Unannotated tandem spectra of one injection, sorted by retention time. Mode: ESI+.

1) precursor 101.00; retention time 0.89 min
82.0117|29.8, 83.0498|100.0, 84.0893|7.2, 87.0018|21.2, 89.0027|9.6, 101.0037|22.7

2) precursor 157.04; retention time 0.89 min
79.0219|100.0, 126.9557|17.3, 133.9501|11.4, 144.9662|4.9

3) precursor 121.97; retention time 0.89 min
80.9457|70.9, 98.9561|23.6, 116.9665|100.0

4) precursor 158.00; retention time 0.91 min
78.9977|12.3, 79.0219|4.0, 97.0082|24.9, 106.9924|87.9, 111.9689|4.1, 125.0028|100.0, 158.0030|3.8

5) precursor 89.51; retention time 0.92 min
77.9995|26.4, 87.0047|100.0

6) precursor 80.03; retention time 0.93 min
76.9989|100.0, 77.9886|45.5

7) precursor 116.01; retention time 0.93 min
75.0268|100.0, 79.0187|3.2, 84.9603|4.7, 86.0042|5.5, 88.0762|3.6, 92.9486|7.6, 93.0371|98.8, 103.1115|3.2

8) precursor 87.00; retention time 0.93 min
77.9994|100.0

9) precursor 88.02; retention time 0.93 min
76.9987|46.0, 77.9887|8.9, 79.0220|9.6, 86.0038|100.0, 88.0223|7.9

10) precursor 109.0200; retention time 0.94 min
76.9987|36.2, 79.0217|3.6, 79.0549|3.4, 81.0341|17.9, 81.0706|16.8, 86.0041|100.0, 95.0094|26.0

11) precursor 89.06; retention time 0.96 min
76.9988|10.2, 77.9995|22.1, 86.0038|18.5, 87.0047|100.0

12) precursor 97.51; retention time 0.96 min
76.9987|47.6, 79.0219|8.8, 79.9495|4.5, 86.0039|100.0, 90.9482|6.6, 95.0093|22.5

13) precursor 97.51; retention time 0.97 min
76.9987|50.2, 79.0218|11.9, 79.9495|6.9, 86.0037|100.0, 90.9482|8.7, 95.0093|26.5

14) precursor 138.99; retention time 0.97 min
79.0219|3.1, 79.9495|25.8, 97.9598|12.3, 114.9715|3.9, 115.9703|100.0, 116.9721|3.4, 121.0286|9.1, 128.9867|4.2

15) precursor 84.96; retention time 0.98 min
84.9603|100.0, 85.0290|15.7, 85.0515|2.7, 85.0654|15.4

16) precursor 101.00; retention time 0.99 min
78.0155|4.1, 82.0117|16.6, 82.9426|9.7, 83.0498|100.0, 87.0019|5.4, 89.0027|22.9, 98.0077|5.2, 101.0037|16.7

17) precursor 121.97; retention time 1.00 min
80.9457|73.2, 98.9560|20.0, 116.9665|100.0

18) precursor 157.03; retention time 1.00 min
79.0219|100.0, 83.0862|4.8, 97.0654|3.3, 97.1018|4.1, 105.9555|4.6, 116.9662|4.2, 126.9556|24.2, 133.9503|12.5, 139.1116|3.8, 144.9664|8.1, 151.9606|5.6

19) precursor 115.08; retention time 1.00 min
78.9505|6.2, 79.0546|7.0, 90.9482|4.9, 97.0295|3.6, 97.0653|100.0, 97.1013|4.8, 105.8770|3.4

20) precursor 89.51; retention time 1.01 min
77.9994|22.5, 87.0047|100.0

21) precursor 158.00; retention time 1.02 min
78.9978|12.7, 79.0219|3.7, 97.0081|25.8, 102.0917|4.5, 106.9923|84.3, 111.9687|4.2, 125.0027|100.0, 158.0037|6.4

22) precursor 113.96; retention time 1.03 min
79.0549|6.2, 90.9482|100.0, 91.0580|8.5, 96.0813|4.3, 108.9588|8.1, 113.9640|50.0

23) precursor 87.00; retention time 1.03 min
77.9995|100.0

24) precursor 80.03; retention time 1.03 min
76.9989|100.0, 77.9886|47.9

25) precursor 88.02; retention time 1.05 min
76.9986|46.4, 79.0221|5.0, 86.0038|100.0, 88.0224|8.9

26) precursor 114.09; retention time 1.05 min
79.0549|5.1, 90.9482|74.7, 91.0577|7.1, 96.0812|3.2, 108.9587|6.4, 114.0917|100.0

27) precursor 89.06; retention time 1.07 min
76.9987|8.2, 77.9994|26.3, 86.0036|13.4, 87.0046|100.0

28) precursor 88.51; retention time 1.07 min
76.9988|41.7, 79.0220|6.6, 86.0038|100.0

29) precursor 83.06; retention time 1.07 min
76.0885|15.9, 80.0352|100.0, 83.0609|93.3

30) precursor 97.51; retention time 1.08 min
76.9987|45.1, 79.0219|9.1, 79.9496|5.6, 86.0037|100.0, 90.9483|8.0, 95.0093|21.6

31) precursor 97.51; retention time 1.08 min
76.9987|49.1, 79.0219|10.1, 79.0548|4.0, 79.9496|10.4, 86.0038|100.0, 90.9483|9.1, 95.0093|24.7

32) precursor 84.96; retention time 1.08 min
84.9603|100.0, 85.0290|17.1, 85.0652|11.3

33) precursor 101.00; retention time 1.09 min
79.9476|3.7, 82.0117|9.0, 82.9425|7.0, 83.0497|100.0, 87.0020|10.0, 89.0026|19.8, 90.1101|3.7, 97.1073|3.6, 101.0037|23.5

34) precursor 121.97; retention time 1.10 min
80.9457|76.2, 98.9561|20.2, 116.9665|100.0

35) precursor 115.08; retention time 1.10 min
78.9508|3.7, 79.0551|13.7, 88.9692|4.4, 90.9482|13.4, 91.9485|5.8, 97.0653|100.0

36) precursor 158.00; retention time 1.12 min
78.9977|11.5, 97.0082|27.8, 102.0920|3.6, 106.9924|92.8, 125.0027|100.0, 158.0028|4.1

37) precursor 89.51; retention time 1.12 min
77.9994|23.3, 87.0046|100.0

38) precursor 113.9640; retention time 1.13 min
79.0550|5.9, 90.9482|100.0, 91.0579|7.3, 96.0813|4.6, 108.9586|4.9, 113.9640|40.4

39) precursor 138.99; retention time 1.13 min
79.9495|26.1, 97.9598|10.7, 114.9714|3.3, 115.9704|100.0, 116.9724|3.1, 121.0287|9.5, 138.9860|69.4

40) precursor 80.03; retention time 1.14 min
76.9990|100.0, 77.9886|24.9, 77.9968|13.0

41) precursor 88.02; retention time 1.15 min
76.9987|70.9, 79.0182|4.3, 79.0222|6.1, 86.0037|100.0, 88.0225|6.9

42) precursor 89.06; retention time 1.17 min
76.9987|7.3, 77.9994|25.2, 86.0037|12.1, 87.0046|100.0

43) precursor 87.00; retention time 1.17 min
77.9993|100.0, 85.0077|21.9

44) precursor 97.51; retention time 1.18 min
76.9987|50.8, 79.0220|12.7, 79.0547|4.1, 79.9496|10.7, 86.0035|100.0, 90.9482|17.7, 95.0093|27.9

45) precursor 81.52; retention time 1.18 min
79.0185|74.3, 79.0549|100.0

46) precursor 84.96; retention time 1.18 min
84.9603|100.0, 85.0290|14.5, 85.0653|13.1

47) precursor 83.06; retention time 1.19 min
80.0350|94.2, 83.0609|100.0

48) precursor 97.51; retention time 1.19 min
76.9986|52.3, 79.0222|3.1, 79.0547|6.5, 79.9495|13.0, 86.0034|100.0, 88.9533|3.4, 90.9482|16.6, 95.0092|27.5

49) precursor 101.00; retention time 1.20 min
82.0116|15.1, 82.9425|5.7, 83.0497|100.0, 87.0020|4.0, 89.0027|9.4, 98.0073|4.6, 101.0033|5.5

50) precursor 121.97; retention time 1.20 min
80.9457|69.5, 98.9561|20.8, 116.9665|100.0

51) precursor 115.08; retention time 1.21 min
78.9503|3.1, 79.0550|4.7, 90.9481|11.2, 91.9488|3.4, 97.0286|3.6, 97.0653|100.0, 97.1017|5.6

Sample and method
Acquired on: Q Exactive
Study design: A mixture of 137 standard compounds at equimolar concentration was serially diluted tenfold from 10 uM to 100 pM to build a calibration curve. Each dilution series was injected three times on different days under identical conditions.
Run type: standard
Method: Q Exactive
Dose: 10 nM
Material: mixture of 137 standard compounds
Project: 137 Standarts QE No Background
Repository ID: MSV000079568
